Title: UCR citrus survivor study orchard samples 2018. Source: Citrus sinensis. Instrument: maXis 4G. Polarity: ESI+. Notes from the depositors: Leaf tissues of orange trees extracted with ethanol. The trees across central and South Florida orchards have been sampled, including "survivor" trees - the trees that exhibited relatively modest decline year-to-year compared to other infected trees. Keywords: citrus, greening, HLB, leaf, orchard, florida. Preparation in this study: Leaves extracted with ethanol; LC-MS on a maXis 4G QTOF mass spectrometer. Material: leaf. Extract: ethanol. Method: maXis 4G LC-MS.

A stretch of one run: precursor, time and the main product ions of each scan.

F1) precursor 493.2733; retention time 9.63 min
265.0845[100]; 267.1035[28]; 266.0897[26]; 424.2150[23]; 365.1512[20]; 365.6515[17]; 251.0785[16]; 424.7287[15]; 493.2743[12]; 491.3679[11]; 313.2914[11]; 490.3586[10]; 491.3243[10]; 252.0700[10]; 257.8973[10]; 473.3627[10]; 461.3236[9]; 447.1689[9]

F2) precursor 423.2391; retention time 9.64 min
354.1908[100]; 423.2378[90]; 354.6833[42]; 229.0698[39]; 175.1484[34]; 360.1231[32]; 247.0887[30]; 149.1310[29]; 211.0678[29]; 331.1639[28]; 317.1814[27]; 107.0846[27]; 181.0869[26]; 277.1406[26]; 343.0687[26]; 231.0805[25]; 321.1877[23]; 206.0936[23]

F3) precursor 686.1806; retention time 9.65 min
599.1733[100]; 601.1709[59]; 645.3090[45]; 453.1158[44]; 600.1754[40]; 467.1307[37]; 624.1980[34]; 482.1496[32]; 646.3198[31]; 441.1119[29]; 511.1200[28]; 526.1479[27]; 555.1740[27]; 585.1715[27]; 683.2240[26]; 557.1829[25]; 623.1999[25]; 682.5172[23]

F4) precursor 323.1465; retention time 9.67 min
323.1490[100]; 281.0783[90]; 239.0714[68]; 255.0638[25]; 236.0882[23]; 196.0879[21]; 241.0592[21]; 259.0989[21]; 290.0815[20]; 225.0840[19]; 297.1286[19]; 293.3004[19]; 265.0907[18]; 211.0665[18]; 229.0464[18]; 217.0537[17]; 253.0842[17]; 121.0871[16]

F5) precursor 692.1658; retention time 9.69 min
692.1686[100]; 676.1547[12]; 436.3455[12]; 642.1235[10]; 674.1703[9]; 592.1497[8]; 647.3146[7]; 96.0949[7]; 246.1508[7]; 398.1566[7]; 632.1467[7]; 371.1595[7]; 473.2345[7]; 616.1386[7]; 392.4010[7]; 614.1580[6]; 229.0951[6]; 514.1962[6]

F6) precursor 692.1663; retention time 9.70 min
692.1721[100]; 642.1256[30]; 675.1667[21]; 614.1270[17]; 689.3846[17]; 598.1406[16]; 674.1573[15]; 671.5150[15]; 331.3284[15]; 417.2614[15]; 515.3872[14]; 147.0827[14]; 113.0588[14]; 431.2650[14]; 455.7641[14]; 677.1733[14]; 265.1122[13]; 644.1372[13]

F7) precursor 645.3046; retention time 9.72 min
645.3074[100]; 398.0824[19]; 615.2584[16]; 111.0924[16]; 107.0858[15]; 319.2335[15]; 642.2992[15]; 161.0952[14]; 529.0427[12]; 643.3765[12]; 94.0745[11]; 512.4473[11]; 582.1560[11]; 185.0128[11]; 355.1995[10]; 465.1198[10]; 559.2110[10]; 592.0095[10]

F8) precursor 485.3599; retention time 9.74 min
485.3642[100]; 483.3701[14]; 259.0967[10]; 483.2853[8]; 229.0832[8]; 453.3535[8]; 227.0669[6]; 244.1652[6]; 189.0525[6]; 470.3896[6]; 483.2529[6]; 95.0871[5]; 149.0960[5]; 296.6838[5]; 370.1655[5]; 157.0082[5]; 256.9985[5]; 284.1257[5]

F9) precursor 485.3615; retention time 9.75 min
485.3608[100]; 483.3387[7]; 483.3878[7]; 81.0707[5]; 483.1817[4]; 243.1007[4]; 483.2533[4]; 193.1606[4]; 367.2736[4]; 443.3350[3]; 196.0772[3]; 260.0931[3]; 213.0529[3]; 223.0925[3]; 274.0644[3]; 400.1005[3]; 259.0930[3]; 275.1796[3]

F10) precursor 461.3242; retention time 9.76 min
461.3263[100]; 427.3642[38]; 165.0920[38]; 166.0921[13]; 133.1059[12]; 443.3840[12]; 205.1226[11]; 119.0870[10]; 423.3249[9]; 133.0662[8]; 143.0043[7]; 272.1416[7]; 428.3615[7]; 399.2847[7]; 177.0935[7]; 377.2985[7]; 410.3494[7]; 443.3543[7]

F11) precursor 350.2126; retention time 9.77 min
350.2143[100]; 307.2003[14]; 321.1815[11]; 80.9483[11]; 123.0455[10]; 147.0070[10]; 346.2065[10]; 136.0614[9]; 282.8804[9]; 119.0800[8]; 121.0270[8]; 233.1502[8]; 313.0235[8]; 338.2019[7]; 348.1088[7]; 331.0401[7]; 293.1316[6]; 305.8475[6]

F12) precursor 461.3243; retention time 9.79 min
461.3227[100]; 441.3806[27]; 427.3631[25]; 137.0572[18]; 459.4006[18]; 123.1150[17]; 459.3047[14]; 165.0691[14]; 439.8488[13]; 317.1130[12]; 285.0129[11]; 193.0916[11]; 316.9857[10]; 423.3657[10]; 442.3801[10]; 81.0683[10]; 203.1855[10]; 397.3469[10]

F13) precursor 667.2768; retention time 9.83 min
667.2711[100]; 649.2565[46]; 563.2612[39]; 650.2726[34]; 590.2481[32]; 435.2080[27]; 631.2229[23]; 455.1500[22]; 441.1196[21]; 533.2333[21]; 561.2236[20]; 576.2589[20]; 420.1945[18]; 149.0050[17]; 422.1778[17]; 436.2355[17]; 506.1941[17]; 621.2692[17]

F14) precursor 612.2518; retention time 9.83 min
539.2407[100]; 540.2465[21]; 510.2023[7]; 541.2485[7]; 594.2733[6]; 524.2118[5]; 593.2861[3]; 165.0539[3]; 460.2280[3]; 511.2156[3]; 571.1877[3]; 484.1991[2]; 525.2166[2]; 564.1584[2]; 572.2111[2]; 125.0591[2]; 609.2859[2]; 389.1444[2]

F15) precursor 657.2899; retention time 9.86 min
611.2443[100]; 613.3008[53]; 612.2604[46]; 481.2188[43]; 524.2428[38]; 523.2498[38]; 613.2612[36]; 541.2512[34]; 349.1580[33]; 614.3091[33]; 526.2637[30]; 276.1349[30]; 585.2657[29]; 509.2130[29]; 567.2473[29]; 403.3082[28]; 507.2515[28]; 508.2451[28]

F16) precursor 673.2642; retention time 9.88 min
673.2675[100]; 349.1436[25]; 431.2558[9]; 598.2664[8]; 541.2393[8]; 671.3298[7]; 433.2033[7]; 313.2716[7]; 81.0312[7]; 509.1370[7]; 565.1812[7]; 614.2614[6]; 177.0537[6]; 238.1921[6]; 532.2988[6]; 399.2655[6]; 479.0859[6]; 613.4198[6]

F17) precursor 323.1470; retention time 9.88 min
323.1450[100]; 281.0791[53]; 183.0787[30]; 299.0834[22]; 241.0490[19]; 297.1140[18]; 197.0954[15]; 259.1049[14]; 237.1183[12]; 243.1132[12]; 135.0418[12]; 282.0796[11]; 313.0848[11]; 318.0074[11]; 171.0336[10]; 213.0589[10]; 321.2148[10]; 321.2511[10]

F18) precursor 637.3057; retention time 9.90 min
637.3047[100]; 581.2450[46]; 393.0865[28]; 337.0237[26]; 525.1846[23]; 582.2495[15]; 147.1146[9]; 634.1390[8]; 469.1247[8]; 526.1829[7]; 635.1574[7]; 394.0910[6]; 141.0738[5]; 583.2466[5]; 175.0149[5]; 239.0405[5]; 227.0502[4]; 592.1609[4]

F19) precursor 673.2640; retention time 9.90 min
673.2685[100]; 349.1400[18]; 614.2491[9]; 613.2453[8]; 655.2645[7]; 551.1992[6]; 641.2445[6]; 255.1626[6]; 535.1588[5]; 201.0581[5]; 525.1767[5]; 552.2351[5]; 642.2552[5]; 458.1947[4]; 581.2340[4]; 287.0786[4]; 490.1594[4]; 336.1163[4]

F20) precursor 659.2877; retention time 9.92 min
659.2880[100]; 531.1664[7]; 657.3030[6]; 140.0741[6]; 229.0913[6]; 433.2101[6]; 331.2101[5]; 290.0785[5]; 614.1964[5]; 295.1851[5]; 516.1989[4]; 639.3127[4]; 331.3401[4]; 194.9993[4]; 179.1429[4]; 193.1237[4]; 262.1175[4]; 280.1463[4]

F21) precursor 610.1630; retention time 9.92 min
610.1653[100]; 564.1596[53]; 566.1645[39]; 349.1457[26]; 565.1579[26]; 549.1289[22]; 582.1697[18]; 534.1068[16]; 567.1574[11]; 520.0932[10]; 550.1344[9]; 584.1659[9]; 583.1676[8]; 548.1183[8]; 249.1149[8]; 607.4294[7]; 301.0781[7]; 453.1108[6]

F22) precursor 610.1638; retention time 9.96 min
349.1399[100]; 350.1423[53]; 610.1634[52]; 607.2826[51]; 606.2910[37]; 607.3809[23]; 331.2129[21]; 123.0459[18]; 295.1897[16]; 211.0962[16]; 582.1725[16]; 313.2077[15]; 565.1663[15]; 311.1608[14]; 535.2587[13]; 353.2819[13]; 549.1410[12]; 564.1480[12]

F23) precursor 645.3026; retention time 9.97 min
441.1176[100]; 442.1230[33]; 642.4107[18]; 643.4434[12]; 440.1117[11]; 459.1264[11]; 643.4088[11]; 643.3230[9]; 426.0915[8]; 377.0984[8]; 500.2151[8]; 213.0565[7]; 179.1417[7]; 338.1913[7]; 642.3292[7]; 140.0411[6]; 626.4350[6]; 259.0993[6]

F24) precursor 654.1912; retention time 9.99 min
594.1696[100]; 494.1518[63]; 596.1752[37]; 595.1761[28]; 654.1932[23]; 506.1191[17]; 496.1474[16]; 495.1535[15]; 492.1050[14]; 521.1380[14]; 597.1666[13]; 493.1069[12]; 481.1293[9]; 522.1505[9]; 497.1564[9]; 479.1278[8]; 537.1726[8]; 508.1125[8]

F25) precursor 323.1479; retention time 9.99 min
323.1472[100]; 281.0737[32]; 241.0514[14]; 213.0571[13]; 209.0589[12]; 229.0463[11]; 227.0713[11]; 239.0740[9]; 299.0873[9]; 321.1989[9]; 147.0414[8]; 255.0663[8]; 271.1020[8]; 265.0894[8]; 257.2418[7]; 303.1869[7]; 149.0506[7]; 190.9174[7]

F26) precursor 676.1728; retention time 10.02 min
676.1767[100]; 600.1574[87]; 602.1556[41]; 644.1448[21]; 601.1658[20]; 417.2990[17]; 645.1442[15]; 596.1628[14]; 496.1444[12]; 350.1497[8]; 147.1212[7]; 494.1577[7]; 646.1334[7]; 648.1270[7]; 649.1102[6]; 650.1045[6]; 674.6561[6]; 603.1605[6]

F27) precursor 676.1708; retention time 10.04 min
676.1722[100]; 600.1585[57]; 602.1560[35]; 646.1486[25]; 601.1619[20]; 644.1517[18]; 645.1497[15]; 603.1650[8]; 496.1461[8]; 229.0841[7]; 673.6672[7]; 649.1046[7]; 417.2850[7]; 597.1588[6]; 350.1344[6]; 673.1562[6]; 647.1581[6]; 595.2059[5]

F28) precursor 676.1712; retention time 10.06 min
676.1779[100]; 600.1566[61]; 602.1578[40]; 601.1627[22]; 418.3058[20]; 571.1188[20]; 349.1403[17]; 644.1507[14]; 646.1462[14]; 417.3036[13]; 603.1685[13]; 617.1625[13]; 164.0601[11]; 674.1716[10]; 674.3528[10]; 179.0633[9]; 522.1404[9]; 645.6716[9]

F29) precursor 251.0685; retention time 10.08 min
251.0665[100]; 171.1007[20]; 196.1078[17]; 249.2234[12]; 191.0701[10]; 153.0549[9]; 194.0575[9]; 97.1002[8]; 203.1084[8]; 177.0919[7]

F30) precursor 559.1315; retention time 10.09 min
559.1312[100]; 373.1013[12]; 557.3748[8]; 374.1117[4]; 224.0645[4]; 371.1106[4]; 357.0643[3]; 223.0677[3]; 372.1017[3]; 149.0589[3]; 227.0443[3]; 123.0453[2]; 83.0861[2]; 223.9804[2]; 513.8273[2]; 288.0498[2]; 300.2196[2]; 209.0353[2]
